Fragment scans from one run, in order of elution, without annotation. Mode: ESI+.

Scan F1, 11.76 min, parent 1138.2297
1138.2377[100], 804.5493[24], 805.5703[20], 356.0540[13], 805.5121[11], 299.0401[11], 167.0539[10], 621.4855[9], 286.0107[9], 239.0813[8], 355.0770[8], 492.0450[7], 416.0197[7], 622.4568[6], 394.0040[6], 804.4636[6], 493.0595[6], 419.9874[6]

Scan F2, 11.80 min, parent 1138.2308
1138.2423[100], 804.5535[32], 805.5532[14], 829.5560[12], 621.4895[10], 745.4826[10], 299.0674[9], 828.5724[8], 167.0515[7], 356.0713[7], 767.8888[7], 226.9559[7], 430.1072[7], 239.0935[6], 225.0517[6], 359.0243[6], 806.5468[6], 806.5065[5]

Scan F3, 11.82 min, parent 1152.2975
1152.2980[100], 355.0692[24], 371.0977[21], 356.0678[19], 357.0685[17], 373.0941[17], 429.0899[17], 299.0636[15], 430.0888[13], 372.1018[12], 359.0309[10], 431.0753[9], 804.5631[9], 374.0792[8], 300.0608[7], 375.0838[7], 223.0605[6], 360.0298[6], 285.0101[6], 239.0939[6], 361.0201[5], 447.1075[5]

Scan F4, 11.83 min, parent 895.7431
828.5516[100], 645.4876[72], 895.7368[72], 769.4856[62], 646.4846[59], 146.9813[46], 829.5645[45], 770.4916[33], 645.4184[25], 623.5128[19], 647.5136[17], 893.7180[15], 830.5695[14], 319.2269[13], 647.4741[11], 624.5185[11], 640.5222[11], 771.4605[10], 298.1570[9], 639.4932[9], 613.4581[8], 513.2312[8]

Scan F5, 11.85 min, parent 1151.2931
1151.2963[100], 355.0735[72], 299.0606[43], 356.0659[38], 371.1005[34], 429.0887[32], 359.0363[29], 373.0875[26], 357.0625[24], 431.0880[23], 372.1064[17], 374.0847[17], 804.5585[17], 430.0736[16], 430.1042[14], 361.0232[13], 805.5449[12], 223.0664[12], 297.0896[11], 432.0839[11], 301.0554[10], 429.0410[10]

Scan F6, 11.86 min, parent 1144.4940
804.5566[100], 355.0644[66], 371.0972[59], 805.5573[51], 359.0348[45], 299.0618[31], 429.0907[29], 806.5659[28], 356.0760[26], 745.4902[21], 745.4642[19], 223.0668[16], 360.0338[16], 355.0137[15], 373.0854[14], 285.0047[13], 806.5171[13], 445.1200[13], 415.0263[12], 1140.2141[11], 300.0600[11], 1141.2299[11]

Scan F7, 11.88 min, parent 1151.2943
1151.2964[100], 355.0747[90], 371.0920[53], 356.0699[51], 299.0578[39], 429.0927[38], 805.5251[38], 805.5679[36], 431.0946[35], 373.0788[34], 359.0232[33], 804.5611[30], 372.0941[28], 357.0700[24], 361.0233[22], 430.0763[20], 374.1096[19], 223.0685[18], 447.1212[18], 445.1245[17], 360.0133[16], 804.4911[16]

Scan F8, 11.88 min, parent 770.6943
184.0705[100], 226.9497[27], 701.6752[23], 236.2343[22], 700.6478[22], 514.4550[19], 767.6520[19], 198.0883[15], 768.7145[13], 577.5195[12], 100.1114[11], 626.5392[11], 146.9762[11], 768.7863[11], 542.4732[10], 768.6814[10], 515.3911[9], 524.3659[9], 514.2587[9], 475.4606[9], 643.0034[8]

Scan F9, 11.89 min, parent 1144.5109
804.5521[100], 805.5625[61], 355.0679[47], 371.0990[44], 429.0878[32], 445.1163[30], 299.0686[28], 359.0163[26], 356.0676[23], 745.4683[22], 1142.2218[19], 872.5408[18], 225.0424[18], 1141.2290[18], 621.4913[17], 299.0428[17], 806.5618[17], 1140.1914[14], 373.0778[13], 223.0670[12], 372.0812[12], 167.0561[11]

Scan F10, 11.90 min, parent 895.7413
645.4845[100], 828.5541[95], 895.7380[95], 769.4762[76], 829.5611[62], 828.4825[36], 146.9798[30], 770.4911[29], 646.4933[26], 893.7216[19], 830.5552[17], 623.5017[17], 647.4957[16], 226.9511[16], 319.2297[15], 645.4097[14], 298.1613[14], 158.9649[13], 771.5015[13], 613.4777[12], 647.4493[10], 769.3604[10]

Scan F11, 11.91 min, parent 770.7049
770.6946[100], 184.0732[65], 226.9582[19], 768.6480[15], 701.6506[13], 514.4589[12], 767.7399[10], 100.1060[10], 767.6675[9], 700.6500[9], 515.4660[8], 542.5040[8], 709.4763[7], 236.2324[6], 577.4544[6], 486.4178[6], 700.4866[6], 768.3204[6], 362.9176[6], 553.3389[6], 126.0975[5]

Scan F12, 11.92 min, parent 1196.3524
804.5555[100], 805.5515[62], 184.0722[16], 828.5557[14], 806.5536[13], 804.4143[11], 746.4678[10], 745.4504[9], 804.3690[9], 829.5352[8], 802.5479[7], 745.5159[7], 621.4955[7], 872.5727[6], 802.4992[6], 782.5438[5], 782.5792[5], 806.4678[4], 846.5612[4], 621.4456[4], 805.3152[4], 782.6286[4]

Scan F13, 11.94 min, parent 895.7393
645.4879[100], 895.7426[94], 769.4819[80], 828.5551[75], 829.5641[68], 146.9837[45], 646.4932[39], 770.4770[36], 319.2285[28], 830.5687[21], 830.5242[18], 623.5029[16], 226.9518[16], 771.4874[15], 624.5079[14], 828.4346[13], 613.4963[12], 643.5154[11], 768.5273[11], 647.4743[11], 893.7543[11], 158.9526[10]

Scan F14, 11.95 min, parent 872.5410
804.5511[100], 621.4819[94], 745.4755[65], 146.9808[54], 805.5557[47], 622.4837[38], 746.4799[37], 599.5012[15], 806.5552[12], 747.4874[7], 869.7230[7], 313.2719[7], 623.4979[6], 870.7178[5], 805.4316[4], 802.5236[4], 489.2337[4], 599.4139[3], 621.3143[3], 619.4726[3], 624.4892[2], 622.3427[2]

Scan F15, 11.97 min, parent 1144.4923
804.5469[100], 805.5482[54], 745.4814[34], 1142.2351[19], 1140.2246[17], 355.0713[16], 621.4582[15], 1141.2227[14], 359.0266[14], 1141.1437[14], 805.4814[14], 804.4379[14], 1142.1613[13], 872.5276[13], 184.0796[12], 1141.2719[11], 429.0753[11], 807.5560[11], 804.3543[10], 806.5635[9], 1139.2428[9], 746.4716[9]

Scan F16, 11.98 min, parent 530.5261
530.5285[100], 528.5499[6], 276.2604[4], 320.2758[3], 247.1022[3]

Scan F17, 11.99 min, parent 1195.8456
804.5470[100], 805.5571[46], 806.5616[25], 184.0728[20], 828.5640[16], 746.4658[9], 745.4895[8], 804.3941[8], 805.4509[8], 802.5323[7], 782.5727[6], 828.4880[6], 745.4308[6], 829.5365[6], 622.4946[5], 797.5797[5], 621.4110[5], 807.5605[5], 805.2386[4], 872.5318[4], 829.6202[4], 784.4427[4]

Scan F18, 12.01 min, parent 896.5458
828.5602[100], 645.4798[91], 769.4795[90], 146.9824[64], 829.5585[53], 646.4948[53], 830.5699[51], 770.4750[47], 623.5021[36], 771.4942[26], 893.7040[22], 319.2278[17], 645.4085[16], 829.4550[16], 831.5668[16], 894.7585[16], 772.5073[14], 613.4825[13], 164.9891[13], 298.1602[13], 769.3994[13], 647.4998[13]

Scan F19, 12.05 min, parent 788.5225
184.0724[100], 185.0755[23], 164.0087[16], 647.5035[7], 186.0740[6], 146.9838[5], 647.4663[5], 745.4818[4], 120.9568[4], 784.4823[4], 625.5230[4], 788.5276[3], 648.5053[3], 607.4983[3], 226.9488[3], 743.4331[3], 167.9668[2], 785.5016[2], 784.5884[2], 786.7955[2], 786.4902[2], 529.2361[2]

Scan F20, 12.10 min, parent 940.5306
804.5516[100], 621.4790[65], 805.5521[52], 745.4780[48], 146.9834[35], 622.4865[21], 746.4766[19], 599.5094[12], 806.5605[11], 804.4302[10], 746.3899[7], 623.4932[6], 747.4699[6], 621.3987[5], 805.4247[5], 146.9523[5], 600.5084[5], 313.2730[4], 184.0753[4], 621.3400[4], 803.5181[3], 806.4811[3]

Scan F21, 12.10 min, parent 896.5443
828.5512[100], 645.4868[94], 769.4767[83], 829.5593[51], 146.9787[49], 770.4868[32], 771.4920[31], 646.4759[23], 623.4993[22], 770.4471[22], 645.4212[19], 184.0759[17], 830.5513[15], 319.2090[14], 893.7181[14], 894.7279[13], 647.5090[12], 298.1636[12], 643.5299[12], 830.4631[11], 647.4656[10], 826.6025[10]

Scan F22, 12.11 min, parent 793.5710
184.0724[100], 100.1115[14], 782.5762[14], 745.4766[9], 185.0742[9], 621.4939[8], 622.4794[7], 783.5671[7], 146.9823[6], 746.4832[5], 790.5313[4], 726.5588[3], 725.5618[3], 745.4118[3], 791.5301[3], 608.4787[2], 778.5187[2]

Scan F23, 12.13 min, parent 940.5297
804.5528[100], 621.4888[50], 745.4786[49], 805.5541[43], 146.9817[30], 622.4869[27], 746.4749[24], 599.5028[11], 806.5386[10], 802.5287[6], 747.4930[6], 623.4850[5], 746.3910[4], 489.2235[4], 600.4425[4], 621.3284[4], 600.5154[3], 164.9935[3], 313.2834[3], 807.5803[3], 314.2734[3], 804.3689[3]

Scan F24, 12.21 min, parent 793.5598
184.0728[100], 725.5575[24], 666.4884[16], 621.4794[13], 782.5706[12], 146.9815[10], 726.5632[9], 745.4822[9], 666.4310[8], 746.4767[7], 226.9549[7], 164.0102[6], 100.1119[5], 667.4856[5], 185.0735[5], 542.4931[5], 783.5865[4], 622.4911[4], 727.5772[4], 599.4934[4], 668.4839[3], 778.5446[3]

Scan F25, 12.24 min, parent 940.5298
804.5520[100], 621.4856[50], 805.5560[49], 745.4803[47], 622.4897[27], 146.9831[26], 746.4857[23], 226.9518[15], 806.5601[12], 599.5054[10], 747.4861[7], 430.9158[6], 362.9316[5], 600.5054[4], 489.2338[4], 623.4791[4], 313.2732[4], 802.5328[3], 158.9624[3], 566.8936[3], 184.0705[3], 622.3457[3]

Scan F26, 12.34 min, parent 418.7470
359.1664[100], 184.0714[68], 163.0143[55], 358.1685[24], 360.1650[23], 181.0247[23], 357.1473[20], 203.0192[19], 178.9761[17], 124.9951[16], 189.0048[16], 213.0274[15], 229.0342[13], 223.0218[12], 190.9986[11], 174.9957[11], 171.0036[11], 176.9761[10], 157.0150[10], 201.0158[9], 183.0306[9], 211.0192[9]

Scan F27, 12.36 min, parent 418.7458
359.1664[100], 184.0737[78], 163.0140[74], 181.0231[30], 358.1692[25], 124.9989[25], 357.1491[20], 189.0079[16], 225.0399[14], 178.9781[11], 360.1622[11], 169.0125[11], 201.0053[10], 179.0092[10], 347.1759[9], 241.0372[9], 187.0062[9], 213.0437[9], 207.0045[8], 157.0154[8], 235.0294[8], 211.0159[8]

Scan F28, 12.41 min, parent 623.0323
623.0317[100], 540.0035[99], 558.0127[39], 477.9885[30], 393.9670[27], 475.9947[24], 455.9829[22], 413.9797[19], 415.9713[14], 331.9512[12], 289.9410[10], 541.0002[10], 457.9797[8], 351.9553[7], 349.9640[7], 395.9635[6], 267.9466[6], 478.9726[5], 311.9417[5], 559.0193[5], 329.9641[4], 125.9886[4]

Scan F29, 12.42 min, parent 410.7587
343.1922[100], 361.2007[42], 344.1949[25], 163.0161[15], 184.0739[12], 125.0018[12], 331.2130[8], 362.2014[6], 341.1741[5], 181.0280[5], 216.9740[4], 345.1973[4], 384.2090[3], 343.1000[3], 283.2549[3]

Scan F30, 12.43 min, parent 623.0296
540.0026[100], 623.0324[89], 477.9858[36], 558.0142[32], 475.9912[26], 393.9645[22], 413.9759[17], 455.9836[16], 331.9481[14], 415.9734[14], 351.9544[11], 541.0074[11], 457.9818[10], 559.0195[9], 478.9815[7], 287.9431[6], 353.9577[6], 290.9303[6], 204.9716[6], 395.9615[6], 291.9356[5], 494.0074[5]

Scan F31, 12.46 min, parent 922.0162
922.0168[100], 184.0628[5], 301.1390[5], 565.9578[5], 444.7440[4], 478.3465[4], 687.5714[4], 804.5042[3], 179.0613[3], 822.2247[3]

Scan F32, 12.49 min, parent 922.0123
922.0120[100], 184.0754[11], 325.0006[7], 789.9672[7], 635.2675[5], 832.4290[5], 600.4995[5], 143.0486[4], 415.1856[4], 237.0776[4], 363.2687[4], 301.1095[4], 622.0594[4], 879.2563[4], 623.7404[4], 697.1091[4], 788.6339[4]

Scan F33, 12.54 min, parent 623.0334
540.0066[100], 623.0294[88], 477.9884[39], 558.0161[36], 393.9713[25], 475.9912[24], 413.9763[17], 455.9837[16], 331.9517[15], 415.9704[15], 541.0062[12], 351.9608[9], 289.9408[8], 457.9839[7], 290.9267[7], 287.9448[6], 333.9471[5], 395.9651[5], 269.9359[5], 352.9442[5], 353.9546[5], 125.9911[5]

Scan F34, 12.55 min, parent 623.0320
540.0051[100], 623.0322[91], 558.0161[41], 477.9862[39], 393.9705[25], 475.9939[25], 455.9874[22], 413.9752[17], 331.9540[14], 415.9712[14], 541.0104[11], 289.9433[10], 351.9568[9], 457.9802[7], 373.9663[6], 353.9529[6], 329.9597[5], 411.9807[5], 559.0201[5], 269.9347[5], 478.9927[5], 287.9470[4]

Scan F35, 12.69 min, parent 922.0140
922.0105[100], 789.9602[4], 622.0101[3], 157.0813[2], 678.0147[2], 619.8507[2], 166.0884[2], 239.0987[2], 483.3495[2], 311.9300[2], 736.8799[2]

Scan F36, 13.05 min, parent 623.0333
540.0050[100], 623.0325[88], 477.9883[37], 558.0162[30], 393.9681[23], 475.9927[22], 455.9875[19], 415.9715[14], 541.0110[13], 413.9755[12], 331.9537[11], 289.9437[8], 351.9590[8], 457.9842[7], 353.9529[6], 290.9272[5], 329.9549[5], 478.9873[5], 125.9916[4], 204.9737[4], 333.9492[4], 395.9663[4]

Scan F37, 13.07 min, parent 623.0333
540.0061[100], 623.0330[93], 477.9895[38], 558.0182[32], 393.9709[25], 475.9935[25], 455.9865[20], 415.9737[15], 413.9767[15], 331.9532[12], 541.0130[12], 351.9589[10], 289.9419[10], 353.9561[7], 457.9814[7], 373.9656[6], 478.9899[6], 125.9928[6], 559.0225[5], 333.9498[5], 269.9366[5], 309.9488[5]

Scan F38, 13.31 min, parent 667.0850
622.0284[100], 623.0317[16], 540.0039[11], 622.9963[9], 359.0172[9], 558.0146[6], 621.8908[4], 360.9916[4], 360.0255[3], 150.0502[3]

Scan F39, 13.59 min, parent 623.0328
540.0054[100], 623.0330[90], 477.9878[38], 558.0179[34], 393.9692[24], 475.9935[23], 455.9876[20], 413.9759[16], 331.9549[14], 541.0143[13], 415.9683[12], 351.9588[9], 289.9433[8], 457.9819[7], 373.9626[6], 287.9461[6], 352.9434[5], 353.9544[5], 290.9265[5], 395.9648[4], 349.9634[4], 478.9851[4]

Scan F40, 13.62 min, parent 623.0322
540.0058[100], 623.0317[96], 477.9892[42], 558.0158[33], 475.9939[22], 393.9688[22], 455.9863[20], 413.9760[15], 415.9720[14], 331.9552[13], 541.0088[12], 351.9584[10], 289.9415[9], 457.9847[7], 290.9279[6], 353.9538[5], 373.9618[5], 269.9364[4], 559.0187[4], 287.9478[4], 291.9357[4], 352.9435[4]

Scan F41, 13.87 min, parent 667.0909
622.0262[100], 359.0227[19], 623.0259[16], 539.9998[12], 558.0111[10], 331.9412[6], 455.9900[5], 167.0563[4], 239.0862[4], 360.0274[4], 497.9990[4], 624.0547[4], 240.1054[4], 344.9312[4], 464.8413[4]

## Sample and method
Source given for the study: animalia
Instrument: maXis
Preparation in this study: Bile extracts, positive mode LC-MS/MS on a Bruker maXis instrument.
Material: bile
Method: positive mode LC-MS/MS, maXis
Project: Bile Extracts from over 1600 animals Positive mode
